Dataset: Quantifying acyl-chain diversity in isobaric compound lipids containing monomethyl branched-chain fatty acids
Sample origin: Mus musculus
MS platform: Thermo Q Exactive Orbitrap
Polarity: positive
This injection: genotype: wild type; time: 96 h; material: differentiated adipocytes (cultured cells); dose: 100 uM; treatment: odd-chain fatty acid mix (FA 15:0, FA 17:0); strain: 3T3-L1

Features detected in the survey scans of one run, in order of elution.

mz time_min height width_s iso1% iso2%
866.708 22.91 3.8e5 7 - -
798.658 22.91 3.6e5 7 42 -
642.603 22.92 5.8e5 8 51 -
808.699 22.94 7.9e5 6 57 -
341.304 22.94 4.4e5 7 23 -
519.440 22.94 3.7e5 7 - -
782.683 22.95 4.6e5 7 53 -
561.487 22.97 6.0e5 24 40 -
780.670 22.97 5.4e5 8 45 -
878.780 22.97 5.2e5 18 64 -
767.693 22.98 1.2e6 14 - -
731.558 22.98 9.1e5 10 62 21
774.660 22.98 7.6e5 29 56 -
852.764 22.98 7.4e5 15 62 -
437.362 22.98 7.0e5 10 26 -
769.621 22.98 5.3e5 12 21 -
439.378 22.98 4.9e5 10 45 -
883.735 22.98 3.8e5 10 63 19
857.719 23.01 8.1e5 12 52 16
638.644 23.01 3.6e5 7 61 -
767.615 23.02 3.7e6 13 50 -
563.503 23.02 6.1e5 13 45 -
876.765 23.02 5.6e5 11 72 -
493.408 23.04 1.4e6 195 - -
783.591 23.04 6.0e5 13 54 19
855.705 23.04 4.6e5 18 - -
537.488 23.04 3.6e5 21 44 -
1350.372 23.04 3.6e5 5 129 -
790.691 23.05 2.2e6 15 55 -
793.632 23.08 6.6e5 20 - -
788.675 23.10 3.7e6 18 58 -
672.626 23.10 1.8e6 6 48 12
737.748 23.10 5.5e5 6 61 -
580.602 23.10 4.8e5 7 52 -
751.764 23.10 3.9e5 6 60 18
689.569 23.13 1.2e6 7 46 13
864.764 23.13 1.0e6 19 - -
411.346 23.13 5.9e5 8 27 -
732.616 23.13 4.7e5 6 40 -
794.635 23.13 4.1e5 10 27 -
755.691 23.13 3.8e5 19 - -
575.503 23.14 1.0e6 24 39 -
800.676 23.14 8.3e5 10 49 -
682.597 23.14 5.6e5 5 47 -
654.567 23.14 4.2e5 6 - -
772.684 23.15 4.7e5 6 58 -
800.715 23.17 2.3e6 7 46 11
786.699 23.17 1.8e6 7 53 -
864.707 23.18 1.3e6 7 68 19
721.577 23.18 1.3e6 8 49 17
838.691 23.18 1.0e6 9 62 -
865.767 23.18 6.6e5 18 - -
654.602 23.20 3.7e5 10 35 -
869.663 23.20 3.5e5 7 57 -
771.589 23.21 1.0e6 10 62 23
479.409 23.21 7.0e5 8 37 -
812.679 23.21 6.1e5 7 72 -
465.393 23.21 5.0e5 8 - -
535.472 23.21 4.5e5 14 - -
854.707 23.21 4.4e5 8 - -
805.710 23.23 1.3e6 15 - -
797.606 23.23 6.7e5 11 61 19
505.424 23.23 3.5e5 9 - -
808.737 23.24 1.7e6 10 52 17
587.503 23.24 7.7e5 8 51 -
523.508 23.24 4.7e5 7 39 -
780.706 23.26 2.5e6 10 51 21
794.722 23.26 2.4e6 10 58 -
451.378 23.26 5.6e5 8 - -
628.587 23.26 3.8e5 7 43 -
745.574 23.27 9.4e5 10 68 20
892.796 23.27 5.4e5 17 60 -
453.394 23.27 5.0e5 8 42 -
871.735 23.28 1.1e6 12 54 21
866.779 23.30 1.1e6 16 67 25
577.519 23.30 8.9e5 19 40 11
768.705 23.30 6.7e5 14 - -
890.780 23.30 5.7e5 20 71 -
826.691 23.30 5.3e5 10 - -
895.737 23.30 4.6e5 9 - -
703.584 23.31 9.8e5 12 46 15
551.503 23.31 7.1e5 18 39 -
840.763 23.31 5.6e5 14 55 18
689.568 23.31 3.8e5 6 - -
652.660 23.33 7.3e5 6 51 9
845.717 23.33 5.7e5 13 48 -
807.647 23.39 7.8e5 9 52 15
840.708 23.40 1.9e6 6 59 -
819.648 23.40 5.0e5 8 61 -
878.779 23.40 4.8e5 22 - -
814.692 23.42 2.4e6 16 62 -
646.649 23.42 4.9e5 6 42 -
845.662 23.42 4.7e5 6 60 -
664.660 23.42 4.0e5 7 59 -
817.610 23.44 3.8e6 6 64 18
840.682 23.44 1.7e6 4 64 -
869.723 23.44 8.8e5 21 38 -
839.666 23.44 8.5e5 5 - -
854.702 23.44 8.4e5 7 67 27
882.730 23.44 6.1e5 5 88 38
833.584 23.44 4.8e5 5 50 -
896.744 23.44 3.6e5 8 - -
878.723 23.46 1.2e6 9 71 25
713.549 23.46 6.0e5 5 - -
467.315 23.46 5.6e5 5 33 -
535.378 23.46 5.1e5 5 30 -
645.487 23.46 4.6e5 5 59 -
399.252 23.46 4.3e5 6 23 -
897.751 23.46 4.2e5 7 - -
603.440 23.46 3.7e5 7 - -
455.315 23.46 3.5e5 5 34 -
894.738 23.47 5.2e5 9 - -
785.606 23.49 1.7e6 16 49 24
826.692 23.49 8.2e5 6 71 -
845.719 23.49 4.4e5 6 - -
857.662 23.49 3.5e5 5 41 -
493.425 23.50 3.0e6 7 31 8
852.707 23.50 1.4e6 9 73 -
1542.289 23.50 1.1e6 8 103 58
1568.306 23.50 8.2e5 6 76 52
850.780 23.50 6.7e5 9 - -
813.624 23.50 4.4e5 9 - -
874.785 23.52 3.8e6 9 65 17
547.471 23.53 2.5e6 8 45 -
811.620 23.53 2.4e6 11 - -
1516.274 23.53 1.0e6 9 111 67
873.682 23.53 4.1e5 9 56 -
773.662 23.53 3.9e5 6 76 -
853.607 23.53 3.8e5 8 - -
854.610 23.53 3.6e5 10 - -
863.635 23.53 3.5e5 10 - -
521.456 23.55 1.6e6 9 39 -
465.393 23.55 1.3e6 8 49 -
467.409 23.55 1.3e6 7 27 -
764.604 23.55 8.9e5 9 - -
790.630 23.55 8.6e5 8 51 -
1490.257 23.55 7.0e5 10 98 -
1465.245 23.55 3.7e5 9 - -
495.441 23.55 3.5e5 5 50 -
794.721 23.56 4.0e6 10 47 -
822.752 23.56 3.3e6 10 57 12
782.720 23.56 1.2e6 11 - -
668.619 23.56 3.9e5 7 56 -
840.707 23.59 2.4e6 9 60 -
768.700 23.59 1.2e6 15 41 -
808.702 23.59 3.6e5 16 - -
1492.264 23.59 3.4e5 11 - -
759.589 23.60 9.6e5 9 52 23
537.523 23.60 9.1e5 6 39 -
745.623 23.60 7.9e5 11 19 -
796.732 23.60 7.6e5 13 63 -
642.602 23.60 7.4e5 7 46 -
369.336 23.60 7.2e5 8 - -
845.662 23.60 4.8e5 9 - -
491.409 23.60 3.9e5 13 - -
1464.242 23.60 3.6e5 10 - -
783.725 23.62 4.3e5 14 - -
439.378 23.63 5.7e5 11 36 -
717.599 23.66 1.3e6 10 53 14
887.790 23.66 5.3e5 9 - -
872.770 23.67 1.0e6 10 48 -
837.638 23.67 7.2e5 8 54 23
900.803 23.67 6.4e5 10 71 22
892.793 23.67 5.5e5 7 - -
859.760 23.67 4.9e5 10 - -
833.662 23.70 5.0e5 11 49 -
429.240 23.70 5.0e5 10 33 -
864.764 23.70 4.7e5 10 82 -
866.776 23.70 4.2e5 9 - -
828.706 23.73 2.4e6 16 70 -
897.693 23.75 2.3e6 7 69 22
920.769 23.75 7.4e5 5 63 -
913.667 23.75 4.5e5 6 - -
838.747 23.75 3.8e5 10 64 29
871.677 23.76 1.5e6 8 59 -
845.662 23.78 5.8e5 7 59 -
867.621 23.78 3.6e5 13 84 -
840.707 23.79 2.7e6 7 64 -
847.757 23.79 2.5e6 10 - -
533.456 23.80 4.0e6 8 37 -
888.801 23.80 3.9e6 9 69 23
825.636 23.80 2.5e6 9 50 18
547.472 23.80 2.4e6 9 38 -
561.487 23.80 1.2e6 9 41 -
1596.334 23.80 8.5e5 4 72 54
787.681 23.80 5.2e5 9 - -
788.679 23.80 5.0e5 7 - -
877.650 23.80 3.5e5 10 - -
493.425 23.82 1.4e6 9 39 -
1570.321 23.82 1.3e6 9 109 62
519.440 23.83 2.0e6 8 35 -
521.456 23.83 1.3e6 9 34 -
804.770 23.83 8.7e5 9 48 -
804.606 23.83 5.6e5 11 44 -
836.767 23.85 3.8e6 9 51 16
507.440 23.85 3.5e6 9 37 -
535.472 23.85 2.5e6 9 46 -
1544.304 23.86 1.3e6 9 91 63
481.425 23.86 1.2e6 8 35 -
509.457 23.86 6.0e5 7 32 -
